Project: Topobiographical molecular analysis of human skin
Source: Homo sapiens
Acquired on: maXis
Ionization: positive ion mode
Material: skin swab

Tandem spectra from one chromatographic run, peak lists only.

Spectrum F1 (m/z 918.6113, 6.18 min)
918.598	999
902.576	57
901.575	97
789.988	126
677.977	128
565.964	57
460.295	110
385.291	59
380.338	116
363.312	58
341.934	51
321.930	50
228.202	138
227.200	739

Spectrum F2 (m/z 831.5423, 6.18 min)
831.551	490
814.515	58
813.521	134
755.474	57
421.222	215
417.270	76
416.264	297
341.263	283
337.310	65
336.312	361
320.284	89
319.282	165
228.201	190
227.200	999

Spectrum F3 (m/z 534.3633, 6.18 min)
531.358	59
529.315	54
528.823	144
528.314	147
526.844	103
526.342	182
525.845	362
506.310	61
430.265	52
305.155	48
271.149	50
228.202	57
227.200	999
133.084	115

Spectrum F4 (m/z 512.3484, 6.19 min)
512.343	686
510.359	67
506.807	145
506.308	253
504.833	89
504.330	321
503.828	344
496.338	71
359.278	69
228.203	196
227.199	999
133.085	72
111.041	79
109.098	64

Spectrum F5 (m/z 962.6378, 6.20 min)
962.625	816
946.606	69
945.601	84
421.207	49
418.226	49
406.229	45
380.335	54
369.178	47
339.160	59
283.259	55
228.201	232
227.200	999
165.168	44
155.081	47

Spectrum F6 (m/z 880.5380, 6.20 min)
880.534	999
878.593	63
877.596	103
876.584	144
679.349	56
487.226	57
466.252	62
465.243	158
387.293	76
386.297	67
385.289	227
341.265	75
228.203	56
227.200	226

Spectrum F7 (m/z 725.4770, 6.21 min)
725.466	300
576.397	30
531.352	53
487.323	59
349.181	37
287.146	27
228.202	164
227.199	999
221.140	50
217.104	47
199.090	34
177.112	30
133.085	80
99.042	28

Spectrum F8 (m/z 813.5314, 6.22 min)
813.520	307
811.551	49
437.250	44
353.362	53
333.182	42
255.231	56
229.208	47
228.204	291
227.200	999
218.107	44
199.095	88
177.108	67
138.953	47
133.085	61

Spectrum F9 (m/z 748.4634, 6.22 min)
748.452	999
745.498	48
727.453	52
547.272	92
481.254	51
459.277	49
363.300	45
283.170	45
271.163	41
256.230	88
255.234	108
229.208	89
228.204	64
227.194	46

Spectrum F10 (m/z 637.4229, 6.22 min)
637.415	316
635.428	74
627.934	67
377.299	67
366.255	76
324.934	67
312.221	74
305.151	89
255.231	145
228.202	207
227.199	999
177.112	104
133.085	138
111.045	67

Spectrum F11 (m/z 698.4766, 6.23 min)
698.467	826
683.442	94
682.446	269
681.436	611
531.379	55
305.159	45
255.230	114
229.201	43
228.203	233
227.199	999
199.098	53
177.114	75
133.085	72
111.041	52

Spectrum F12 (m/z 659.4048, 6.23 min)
659.397	999
642.407	77
639.422	95
638.329	58
550.345	60
459.216	88
354.274	53
307.669	56
255.226	153
227.198	79
218.101	58
177.111	53
100.071	53
91.048	65
